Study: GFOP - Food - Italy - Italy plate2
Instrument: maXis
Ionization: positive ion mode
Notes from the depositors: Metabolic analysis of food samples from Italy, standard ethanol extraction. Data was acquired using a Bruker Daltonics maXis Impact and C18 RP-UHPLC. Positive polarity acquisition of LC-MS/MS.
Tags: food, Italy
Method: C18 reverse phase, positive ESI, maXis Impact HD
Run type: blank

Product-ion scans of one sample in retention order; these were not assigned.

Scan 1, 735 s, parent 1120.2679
#m/z,RA
1120.2754,100
1118.7611,11
1117.7501,11
309.2791,11
1118.2563,10
311.2989,5
339.3253,5
1118.0564,5
1116.7330,5
365.3409,4
1089.2540,4
1088.7627,4
1118.3999,4
1117.2513,4
310.2847,3

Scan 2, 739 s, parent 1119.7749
#m/z,RA
1119.7725,100
309.2791,19
1117.7596,14
1118.2656,11
1115.7435,6
310.2794,6
1116.7521,6
1116.3909,6
1117.2406,6
1117.2949,5

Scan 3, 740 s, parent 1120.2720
#m/z,RA
1120.2747,100
309.2775,13
1118.2673,11
1118.7672,11
1117.2676,8
1117.7592,7
310.2812,6
1116.7798,4
1116.7283,3

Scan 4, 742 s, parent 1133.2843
#m/z,RA
1133.2850,100
309.2748,6
1130.8009,2
1131.7441,2
1130.7607,2
1129.7599,2
1130.2856,2
1131.4020,2
339.3222,1
1130.4231,1
340.3288,1
310.2849,1

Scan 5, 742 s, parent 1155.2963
#m/z,RA
1155.2976,100
309.2774,5
339.3242,3
1088.7449,3
1153.7611,3
1076.2408,2
1075.7516,2
1111.2637,2
1089.7632,2
1152.7693,2
1153.4299,2
310.2847,2
1151.3013,2
1153.3076,2

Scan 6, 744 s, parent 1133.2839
#m/z,RA
1133.2841,100
309.2775,7
1130.7777,2
339.3259,2
310.2835,2
1131.7770,2
1102.7668,2
1098.2651,1
1129.7687,1
1130.3872,1
1053.7356,1

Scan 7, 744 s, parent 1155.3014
#m/z,RA
1155.3010,100
309.2802,5
339.3235,5
1152.7528,4
1076.2533,4
1124.7944,3
1151.7560,3
1152.3063,3
1089.2692,3
1088.7416,3
1089.7722,3
1153.2952,2
1152.4021,2
1151.8401,2

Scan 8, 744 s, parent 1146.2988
#m/z,RA
1146.2916,100
1142.2941,22
1142.7916,21
1143.2820,11
1143.7889,11
309.2789,8
1144.7653,8
1144.3058,6
1111.2750,5
1110.7635,4
1076.2601,4
339.3226,4
365.3381,3
1112.2599,3
1076.7467,3

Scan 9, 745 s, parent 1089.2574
#m/z,RA
1089.2561,100
309.2796,6
1087.2380,4
1087.7375,4
1086.7731,3
1085.7408,3
1086.2473,3
1086.0583,3
1085.2539,2
339.3281,2
1086.4049,2

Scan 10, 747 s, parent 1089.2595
#m/z,RA
1089.2584,100
309.2775,9
1086.7305,5
1085.7446,5
1086.3889,4
1087.3943,4
1087.7487,3
1085.2356,3
1087.0391,3
1087.2355,3
1086.2639,2

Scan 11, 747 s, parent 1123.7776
#m/z,RA
1120.2776,100
1123.7697,80
1120.7778,63
1121.2780,36
1119.7716,34
1121.7817,21
309.2801,10
339.3229,5
1122.2632,4
1053.7365,4
1089.2535,4
310.2793,4

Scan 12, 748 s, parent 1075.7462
#m/z,RA
1075.7488,100
1073.7528,12
309.2824,11
1072.6929,10
1074.2354,8
1072.3687,7
1073.3817,7
1073.6838,6
1071.6979,6
1072.2472,6
1073.0392,5
1073.2219,5
310.2787,5
1073.2859,4

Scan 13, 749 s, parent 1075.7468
#m/z,RA
1075.7468,100
1074.2385,11
1073.7410,11
309.2785,9
1072.7351,9
1074.0498,7
311.2989,7
1073.2063,6

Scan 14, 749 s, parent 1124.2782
#m/z,RA
1124.2786,100
1120.7770,57
1121.2784,46
1120.2749,44
1121.7848,17
309.2784,16
1122.7572,8
1119.7699,7
339.3238,7
1122.3951,5
1089.2527,5
1122.2610,5
310.2813,5

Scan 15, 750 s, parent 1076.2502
#m/z,RA
1076.2477,100
1074.2338,11
1073.7103,9
1072.7181,8
309.2724,7
1074.7274,6
1073.0579,5
1072.0387,5
283.2636,5
1073.4087,5
1074.0557,4

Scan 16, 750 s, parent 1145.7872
#m/z,RA
1145.7885,100
1142.2894,53
1142.7910,46
1143.2972,20
309.2777,18
1141.7802,15
1143.8044,12
1111.2692,8
1144.2843,7
1110.7695,5
1111.7725,5
1142.4224,5

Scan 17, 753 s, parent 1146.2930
#m/z,RA
1146.2920,100
1142.7922,33
1143.2881,21
309.2785,16
1142.2794,15
1143.7883,12
1110.7754,8
1111.7654,6
1111.2833,6
1144.7787,5
310.2803,5
1112.2770,5
1141.7753,4
1144.4205,4
1144.2976,4
365.3367,4
1075.7443,4

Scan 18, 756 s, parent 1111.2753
#m/z,RA
1111.2710,100
309.2772,6
1109.7319,3
339.3241,3
311.2865,2
1107.7252,2
1108.7324,2
1109.0546,2
340.3332,2
1109.2537,1
1108.0724,1
1109.3981,1
310.2859,1
1109.3062,1

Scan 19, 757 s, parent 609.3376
#m/z,RA
609.3376,100
606.6922,6
607.3220,3

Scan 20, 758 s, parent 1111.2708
#m/z,RA
1111.2709,100
309.2781,5
339.3276,3
1108.7816,3
310.2815,3
1107.7594,2
1109.7561,2
1109.3925,1
1109.0715,1
1109.2643,1

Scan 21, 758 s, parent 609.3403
#m/z,RA
609.3380,100
607.3229,3
215.9976,3
607.6896,3

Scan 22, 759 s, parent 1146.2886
#m/z,RA
1146.2916,100
1142.7850,31
1142.3009,22
1143.2913,19
309.2776,9
1111.2797,7
1143.7898,7
1110.7665,6
1111.7517,5
1142.7242,4
1144.7631,4
1076.2598,4
1067.2344,4
1144.2717,4
1143.8549,3
1143.7278,3
1144.1067,3

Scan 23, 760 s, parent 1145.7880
#m/z,RA
1145.7855,100
1142.2906,45
1142.7927,37
1141.7872,25
1143.2981,23
1143.7836,17
309.2741,12
1111.7743,6
1110.7729,6
1111.2690,6
1112.2745,5
1142.0863,5
1067.2224,4
1067.7437,4
1144.0659,4
1143.4221,4

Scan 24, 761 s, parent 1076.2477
#m/z,RA
1076.2500,100
1073.7295,13
1074.7201,12
309.2761,9
1072.7043,8
1074.2281,7
1073.0480,6
1073.2385,4

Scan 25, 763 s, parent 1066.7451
#m/z,RA
1066.7401,100
1063.2482,10
1064.3729,8
1064.6871,8
309.2796,8
1063.7529,7
1064.2456,6
1065.2423,6
1062.7330,5
1063.0265,5
1065.0182,5
310.2869,4

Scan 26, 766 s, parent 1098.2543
#m/z,RA
1098.2607,100
1095.7317,12
1096.7377,12
1096.2595,10
309.2801,7
1094.7427,4
1095.0398,4
215.9955,3
1096.3618,3
1095.3887,3
611.2095,3

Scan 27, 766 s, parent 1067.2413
#m/z,RA
1067.2428,100
1063.7380,11
309.2758,9
1065.6959,7
1065.2321,5
1064.2538,5
1064.7411,5
1065.0026,4
283.2604,3
1064.0544,3
1064.3639,3

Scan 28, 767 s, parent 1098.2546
#m/z,RA
1098.2626,100
1096.2505,12
309.2809,11
1095.7504,8
1096.7312,7
1096.3933,5
1095.4010,5
1094.7319,5
311.2904,5
1095.2236,5
1096.0614,3

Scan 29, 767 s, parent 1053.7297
#m/z,RA
1053.7346,100
1051.7134,22
1050.6958,16
309.2772,11
1051.0225,11
1050.3671,7

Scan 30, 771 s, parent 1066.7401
#m/z,RA
1066.7422,100
1063.2454,11
1063.7227,9
1064.3716,9
309.2735,6
1062.7112,5
1064.7078,4
1065.0153,4
1063.3694,4
1064.2478,4

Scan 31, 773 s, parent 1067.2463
#m/z,RA
1067.2446,100
1063.7274,10
1065.7126,9
1064.7474,5
309.2798,4
1065.2319,4
1065.0427,4
1063.2404,4
339.3284,3
1064.7015,3
1065.3734,3
1064.2263,3
1064.3619,3
310.2829,3

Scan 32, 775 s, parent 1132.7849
#m/z,RA
1132.7808,100
309.2798,8
1130.7631,5
339.3264,3
1129.7848,2
1129.2881,2
1130.2695,2
1066.7505,2
1054.2396,2

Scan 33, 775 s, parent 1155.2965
#m/z,RA
1155.2942,100
309.2801,13
1089.2579,7
1111.2714,5
1067.7540,3
1152.7384,3
1151.7991,3
1089.7482,3
1153.4069,3
310.2823,3
339.3285,3
1076.7435,3

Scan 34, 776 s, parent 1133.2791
#m/z,RA
1133.2827,100
309.2797,6
1131.7622,4
1129.7828,3
1130.2913,3
1130.7698,2
339.3238,2
1054.7457,2
1130.0583,2
1131.0795,2
1102.2635,2
1098.2628,2
1067.2449,1
1054.2365,1

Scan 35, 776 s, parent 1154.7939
#m/z,RA
1154.7928,100
1089.2496,7
1076.2576,6
1151.7533,6
309.2791,5
1089.7454,5
1067.2537,4
1088.7563,4
1075.7524,4
1152.4133,4
1152.0680,4
1153.0940,4
1150.7800,4
1152.7499,4
1152.2421,3
1151.3102,3
339.3235,3
1110.0405,3

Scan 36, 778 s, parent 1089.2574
#m/z,RA
1089.2573,100
309.2776,9
1087.7472,4
1085.7438,3
1086.7489,3
1086.3842,3
1086.7106,2
1087.3944,2
1085.2683,2
339.3235,2
1087.6696,2

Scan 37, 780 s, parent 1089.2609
#m/z,RA
1089.2568,100
309.2755,9
1087.7444,3
1087.0498,3
1085.7190,2
1085.2628,2
1086.7158,2

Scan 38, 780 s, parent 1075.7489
#m/z,RA
1075.7507,100
1072.7097,14
1073.7172,11
309.2788,9
1073.0354,8
311.3008,6
1074.2262,5
